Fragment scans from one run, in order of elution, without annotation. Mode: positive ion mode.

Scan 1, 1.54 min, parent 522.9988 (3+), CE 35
mass RA
133.0852 100
177.1114 81
147.3662 60
173.4633 42
147.3566 39
1134.1266 33
880.3530 31
147.3473 31
232.3132 24
147.3747 24
173.4563 24
154.9898 23
166.8089 23
147.3300 22
147.4090 22
144.6254 22
178.7500 21
191.3210 20
136.2393 20
147.3846 19
139.4997 18
147.3382 17

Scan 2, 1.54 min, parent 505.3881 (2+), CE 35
mass RA
173.4635 100
133.0851 56
177.1112 35
173.4540 25
362.2219 22
221.1375 17
199.1243 15
860.6672 12
243.1506 11
611.4109 10
373.1379 9
354.1876 9
509.7227 9
418.3957 9
218.4318 9
181.6493 9
263.9564 9
137.4586 8
181.4019 8
182.4032 8
140.0847 8
172.3910 8
163.4619 8
115.3840 7
132.3076 7
129.3524 6
117.4656 6
118.4128 6

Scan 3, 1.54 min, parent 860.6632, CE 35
mass RA
844.6420 100
133.0852 85
784.8819 78
630.3849 66
251.8777 55
167.1341 48
119.8813 40
96.0126 39
117.1182 39
120.8795 35
98.0893 34
90.0402 27

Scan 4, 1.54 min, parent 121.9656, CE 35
mass RA
58.6556 100
112.4054 100
52.6016 97
55.2392 95
76.5973 95
57.3989 95
54.1503 94

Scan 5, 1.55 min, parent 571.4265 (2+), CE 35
mass RA
173.4589 100
133.0851 89
177.1113 38
221.1373 37
173.4679 21
905.6884 17
987.7009 17
563.4125 16
241.6174 15
813.4742 15
1063.9408 14
117.0905 14
806.0665 14
770.4796 14
483.8649 14
283.3421 13
428.3188 13
849.8608 13
282.3615 13
596.5731 12
931.4791 12
166.7638 12
182.9920 11
173.6078 11
116.4639 9
113.7349 9
142.4313 8
119.5793 8

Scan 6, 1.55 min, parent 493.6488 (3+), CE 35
mass RA
173.4552 100
173.4658 98
133.0851 72
177.1114 46
454.2215 31
1452.9805 31
696.1000 29
954.2695 29
579.4619 28
1356.9905 26
298.5570 25
135.0097 21
157.8810 21

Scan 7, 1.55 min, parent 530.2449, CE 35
mass RA
428.3124 100
385.7729 97
458.7011 94
447.0898 92
75.8748 91
345.1579 88
181.1533 86
226.8090 83
171.0627 82
109.1443 81

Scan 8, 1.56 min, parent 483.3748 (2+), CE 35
mass RA
133.0852 100
173.4619 53
283.1737 50
147.3545 41
147.3653 40
177.1110 32
147.3453 31
418.0915 29
726.2922 28
563.4230 28
551.0872 26
240.6993 26
218.4881 26
257.9923 25
147.3739 25
264.9769 24
238.6658 24
132.0275 23
147.3362 23
157.3315 23
167.6037 23
313.8714 22
190.2376 22
194.1245 21
130.4038 21
111.8858 18
110.2446 18
102.0671 18

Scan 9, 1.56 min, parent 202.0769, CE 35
mass RA
202.0768 100
55.9789 4
171.9882 4
55.0403 3
81.9135 3
163.8654 3

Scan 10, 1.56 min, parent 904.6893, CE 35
mass RA
133.0853 100
340.6994 64
177.1110 64
742.2921 57
326.8575 56
678.4133 51
479.8109 50
786.9644 49
249.8912 46
118.8662 45
118.1459 40
116.8433 32

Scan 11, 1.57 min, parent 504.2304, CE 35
mass RA
407.2457 100
87.0436 64
257.2456 50
81.0695 49
356.9470 48
415.9271 46
249.8855 45
348.1237 45
373.7139 43
287.8956 42

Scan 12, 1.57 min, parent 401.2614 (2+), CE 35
mass RA
173.4592 100
133.0853 30
89.0592 24
177.1113 16
782.7970 16
681.5238 15
518.3889 14
225.6285 14
374.5930 13
372.4026 13
250.2647 13
301.5194 12
220.9985 12
179.1705 12
278.3055 11
118.4026 10
105.0868 9
100.7460 9
95.5237 8
101.7045 7
95.6176 7
88.6880 7

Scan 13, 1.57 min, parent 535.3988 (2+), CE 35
mass RA
299.0603 100
503.1075 29
133.0852 28
147.3623 20
167.0549 19
281.0498 19
147.3528 16
491.2884 15
147.3418 15
173.4575 14
173.4642 14
431.5948 13
705.8054 13
147.3721 13
195.7864 12
386.6209 11
395.9085 11
861.5118 11
415.0351 11
344.9748 11
359.6610 10
147.3821 10
221.7973 10
147.3340 9
232.8629 9
268.4040 9
193.6777 9
180.1701 9

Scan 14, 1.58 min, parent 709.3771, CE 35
mass RA
664.4601 100
496.2715 60
608.3970 53
552.3344 33
495.2684 29
440.2090 29
439.2054 20
383.1429 18
384.1463 17
551.3309 11
327.0793 10
607.3939 9
328.0827 8
663.4570 6
664.3594 2
496.2291 2
496.2099 1
709.3835 1
608.3388 1
89.0596 1

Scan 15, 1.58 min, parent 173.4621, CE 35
mass RA
173.4653 100
65.5914 18
97.5137 17
69.4263 16
78.0896 16
57.0820 16
87.1096 15
57.1627 15

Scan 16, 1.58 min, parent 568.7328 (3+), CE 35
mass RA
173.4566 100
173.4662 54
551.4476 37
491.7089 20
350.8459 19
143.5311 18
177.1113 18
1433.3936 17
987.3998 17
219.4001 16
257.8349 15
159.0037 13
204.8639 13

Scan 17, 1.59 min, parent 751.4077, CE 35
mass RA
710.3805 100
694.3492 18
751.4072 7
709.3773 6
472.1522 2
488.1840 2
654.3170 2
638.2863 2
471.1494 1
693.3458 1
632.4266 1
664.4540 1
331.1443 1
678.3203 1

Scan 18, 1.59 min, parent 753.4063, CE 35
mass RA
712.3796 100
696.3486 15
753.4048 8
711.3777 6
695.3457 2
656.3188 2
474.1511 2
680.3154 1
489.1815 1
490.1820 1

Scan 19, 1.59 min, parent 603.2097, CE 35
mass RA
409.4037 100
426.2706 74
89.0593 69
409.2456 64
391.3915 61
530.2826 56
584.9839 52
586.4315 47
311.2937 46
138.9588 45
248.1385 43
384.7953 40
403.3939 39

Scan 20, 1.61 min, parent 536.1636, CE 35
mass RA
299.0602 100
281.0497 22
503.1053 21
415.0352 20
344.9751 20
167.0545 20
149.0441 19
359.0271 12
91.0568 10
73.0464 10
283.0290 9
239.0937 6
225.0418 6
519.1362 5
223.0626 4
221.0833 4
341.0165 2
536.1626 2
322.0760 2
326.9643 2
89.0592 2
266.9977 2
190.0703 2
285.0086 1
297.0811 1
265.0187 1
114.0726 1
367.9916 1

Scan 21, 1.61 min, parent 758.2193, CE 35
mass RA
299.0603 100
359.0272 43
429.0870 34
503.1060 34
355.0690 24
415.0356 24
225.0416 23
167.0544 20
239.0935 19
149.0439 19
344.9751 18
281.0495 18
221.0830 14
91.0567 14
285.0084 13
758.2184 8
341.0165 8
283.0292 7
342.9961 7
324.9840 6
227.0211 6
460.9500 4
432.3224 3
572.0209 3
433.0430 3
265.0190 3
260.9705 2
174.1013 2

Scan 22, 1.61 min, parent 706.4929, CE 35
mass RA
495.2683 100
663.4567 89
607.3943 57
551.3305 51
439.2054 45
383.1432 33
327.0787 23
535.0019 6
211.9229 6
343.6934 6
117.0905 6
582.3604 6
400.3869 6
549.8478 6
101.9111 5
131.0397 5
111.8991 5
99.9024 5

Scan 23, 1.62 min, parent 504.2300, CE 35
mass RA
89.0592 100
151.0956 43
295.1750 37
206.8822 35
74.9601 32
218.8817 30

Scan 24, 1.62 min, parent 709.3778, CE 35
mass RA
496.2715 100
552.3342 51
495.2682 50
664.4597 48
440.2089 46
439.2052 34
608.3968 32
384.1463 27
383.1429 25
551.3308 15
327.0793 15
328.0827 10
607.3936 5
663.4543 3
496.2088 2
312.2693 1

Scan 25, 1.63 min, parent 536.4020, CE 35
mass RA
299.0603 100
167.0546 21
415.0352 19
344.9751 18
503.1051 16
149.0442 14
73.0464 10
283.0291 9
359.0273 9
239.0938 8
281.0498 7
91.0569 7
300.0610 5
225.0419 4
519.1363 4
223.0625 3
322.0760 3
190.0706 3
221.0831 3
504.1044 2
114.0727 2
266.9976 2
89.0592 1
367.9910 1
416.0354 1

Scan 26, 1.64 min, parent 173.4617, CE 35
mass RA
106.8769 100
139.9333 96
106.4161 91
151.2375 84

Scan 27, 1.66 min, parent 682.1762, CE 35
mass RA
665.4570 100
664.4539 80
496.2672 78
608.3914 70
609.3939 56
552.3290 40
497.2698 34
440.2045 31
553.3325 26
495.2637 26
384.1425 22
439.2016 17
383.1395 15
441.2078 15
328.0797 12
551.3258 11
327.0764 10
385.1446 8
607.3883 6
87.0434 6
89.0592 5
496.3093 4
665.3924 3
439.2350 3
129.1546 2
168.9249 2
444.3942 2

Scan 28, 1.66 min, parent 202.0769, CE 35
mass RA
202.0767 100
173.4618 18
117.5665 3
100.3514 3
57.9557 3
104.6234 3
112.5060 3
77.4746 3
68.7638 3
107.1080 3
131.3227 3
73.7993 3
82.3013 3

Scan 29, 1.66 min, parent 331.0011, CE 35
mass RA
98.9835 100
207.1169 16
144.0247 16
74.8760 15
204.2011 15
181.7856 14

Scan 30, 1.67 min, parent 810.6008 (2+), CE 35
mass RA
173.4623 100
349.2567 11
1267.0707 10
1006.3310 10
908.2610 10
548.4474 10
927.6398 10
914.7881 10
361.8111 10
644.9990 10
816.6621 10
175.1318 9
233.1738 9
177.6029 7
134.3338 6

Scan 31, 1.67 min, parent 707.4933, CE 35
mass RA
496.2701 100
664.4597 95
495.2649 93
327.0796 66
87.0438 58
400.6829 57
663.4514 57
439.2042 55
502.9728 55
521.5621 50
554.5064 47
354.2159 46
122.1383 44

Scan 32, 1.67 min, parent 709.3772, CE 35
mass RA
664.4603 100
496.2717 73
608.3970 57
440.2091 36
552.3344 35
495.2685 34
439.2057 23
384.1465 23
383.1431 23
551.3314 12
327.0796 11
328.0828 10
607.3934 8
663.4568 6
664.3599 2
496.2291 2
496.2090 2
709.3808 2
251.0461 1
89.0597 1

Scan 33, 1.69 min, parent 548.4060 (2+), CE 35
mass RA
133.0852 100
173.4613 81
992.7415 65
177.1110 36
383.3298 34
117.0902 26
548.4037 24
195.1217 22
365.3202 19
385.3681 18
131.0698 18
341.3384 17
931.6906 16
518.8889 14
1081.8722 14
238.8036 13
483.8767 13
227.6916 12
127.5327 11
189.5994 11
159.1772 11
153.0589 10
122.1421 10
129.1344 10
122.1469 9
133.8902 9
109.9746 8
106.5080 8

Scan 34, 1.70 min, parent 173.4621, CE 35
mass RA
131.0848 100
145.1003 39
117.0693 25
165.0063 20

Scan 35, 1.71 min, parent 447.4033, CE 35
mass RA
89.0592 100
282.2767 55
218.8603 35
373.2686 33
78.0421 31

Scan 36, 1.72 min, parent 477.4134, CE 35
mass RA
89.0592 100
71.0852 44
110.0748 43
460.2805 40
115.0636 39
133.0854 39
105.0493 37
162.1608 37
100.9036 37

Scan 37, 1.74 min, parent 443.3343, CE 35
mass RA
443.3325 100
109.1412 3
373.4566 3
88.0727 3
239.2429 2

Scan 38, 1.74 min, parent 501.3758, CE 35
mass RA
501.3749 100
133.1004 22
126.1163 9
134.9169 9
388.1558 8
496.6662 8
322.7102 8
92.8801 8
73.9035 8
96.9104 8
104.0281 8
95.0158 7

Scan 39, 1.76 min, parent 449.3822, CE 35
mass RA
173.4560 100
173.4656 82
99.6268 22
310.7960 21
201.4651 21
188.9283 21
81.1853 20
141.3172 19
167.7494 19
105.6227 19
67.7012 18
86.7419 18

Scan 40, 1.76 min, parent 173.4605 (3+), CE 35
mass RA
131.0849 100
147.3562 54
173.4602 40
91.0537 39
147.3752 39
147.3456 35
147.3665 33
196.6449 26
141.0294 24
122.1915 24
460.4022 24
78.5947 23
186.0385 22
154.5026 22
157.6731 21
106.6522 21
116.9552 20
144.3624 20
79.5674 20
73.9404 20
103.7534 19
279.4755 19
72.7834 19
108.7901 19
72.2193 18

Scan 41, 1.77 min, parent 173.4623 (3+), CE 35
mass RA
131.0847 100
147.3593 36
147.3490 27
173.4631 27
147.3704 25
147.3401 22
79.0187 19
70.4669 19
90.5919 18
261.3587 18
197.5047 17
341.2021 17
101.1305 15
80.5404 15

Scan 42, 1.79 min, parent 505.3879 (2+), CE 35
mass RA
133.0852 100
177.1113 52
362.2216 42
221.1374 35
199.1243 17
547.3309 16
591.3569 16
503.3054 12
362.7234 12
635.3841 10
496.8746 10
608.3838 10
265.1636 9
459.2797 9
243.1504 9
652.4103 9
173.4657 8
370.7353 8
117.0903 8
173.4558 8
772.6121 8
816.6382 8
341.3404 8
102.0669 7
385.3676 7
860.6638 7
564.3574 7
309.1893 6

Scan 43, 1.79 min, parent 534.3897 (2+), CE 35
mass RA
133.0852 100
964.7125 51
177.1113 41
534.3860 33
173.4583 28
147.3630 25
723.4343 23
147.3518 17
451.7596 16
117.0906 16
942.5797 16
199.1239 14
171.5598 14
452.6838 14
147.3725 14
191.9513 14
274.5974 14
171.0922 13
147.3426 13
166.8077 12
123.8717 12
126.4600 11
169.4725 11
103.0379 9

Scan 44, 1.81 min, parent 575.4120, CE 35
mass RA
575.4106 100
339.3918 4
232.7586 4
304.0192 4
204.0800 4
180.9084 3

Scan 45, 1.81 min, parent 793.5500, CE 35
mass RA
793.5573 100
133.0852 2
549.7227 1
480.4251 1
233.1024 1
235.9766 1
229.9229 1
166.1033 1
102.0674 1
110.0880 1

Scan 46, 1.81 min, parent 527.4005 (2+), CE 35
mass RA
133.0851 100
177.1113 51
173.4629 39
221.1373 26
384.2349 22
547.3306 17
199.1243 14
591.3570 14
353.2163 13
510.4062 12
518.8864 12
652.4084 12
265.1633 12
503.3040 12
679.4082 11
635.3795 10
341.3406 10
117.0904 8
608.3858 6
243.1504 6
102.0669 6
328.2035 6
327.2025 6
392.7480 6
309.1900 6
385.3678 6
243.6527 5
208.4417 5

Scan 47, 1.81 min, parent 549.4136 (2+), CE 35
mass RA
133.0852 100
177.1113 50
221.1374 35
406.2478 24
199.1244 19
341.3409 13
243.1505 13
540.9006 12
635.3840 12
117.0903 12
591.3569 10
904.6913 10
740.4637 10
652.4104 9
696.4362 9
679.4102 9
265.1637 8
414.7612 8
547.3323 8
860.6662 7
221.6393 7
124.0799 6
406.7500 6
385.3674 6
723.4385 6
134.0886 6
541.4036 6
131.0694 6

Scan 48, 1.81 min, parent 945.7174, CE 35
mass RA
945.7155 100
354.8850 90
527.2255 78
491.0071 76
139.9249 76
270.1595 72
276.2611 69
261.1747 69
304.0934 68
246.8051 63
136.1149 52
142.9418 49

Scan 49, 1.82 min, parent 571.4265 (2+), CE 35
mass RA
133.0852 100
177.1113 43
221.1374 27
428.2605 19
173.4628 15
341.3403 13
199.1243 13
679.4085 11
591.3574 10
117.0903 10
696.4346 10
562.9116 10
563.4150 9
265.1635 9
904.6890 9
652.4081 8
428.7613 8
784.4867 7
635.3830 7
243.1504 7
948.7150 7
554.4321 7
740.4612 7
992.7413 7
353.2158 7
385.3666 7
723.4362 6
309.1894 6

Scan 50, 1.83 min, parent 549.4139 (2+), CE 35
mass RA
133.0851 100
173.4620 55
177.1112 34
134.0884 22
221.1373 18
542.4043 17
407.7512 15
178.1143 14
407.2507 14
105.0692 14
654.4150 11
221.6386 11
637.3871 10
222.1402 9
551.6299 9
863.6681 9
415.7646 9
199.6256 9
342.3430 8
865.6130 8
243.6517 7
742.4661 7
698.4440 7
533.8922 7
786.4969 7
179.1172 6
406.2476 6
542.9035 6

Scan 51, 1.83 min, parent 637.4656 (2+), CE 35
mass RA
133.0851 100
177.1111 54
134.0885 24
221.1373 21
629.9542 20
178.1145 16
117.0903 16
1082.7977 13
1038.7731 12
385.3674 11
630.4596 11
173.4613 11
199.6257 11
222.1398 10
221.6390 10
786.4909 10
874.5417 9
994.7433 9
950.7231 9
873.5399 9
829.5183 8
265.1628 8
341.3404 8
353.2146 7
243.1507 7
283.1745 7
175.0957 7
1083.8033 7

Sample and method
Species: Homo sapiens
MS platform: Obitrap ID-X Tribrid
Method: HILIC, positive ESI, metabolomics
Decomposition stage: Skeletonised
Clinical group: deceased body donor
Material: tibial bone
Time: 219 days post-mortem
Project: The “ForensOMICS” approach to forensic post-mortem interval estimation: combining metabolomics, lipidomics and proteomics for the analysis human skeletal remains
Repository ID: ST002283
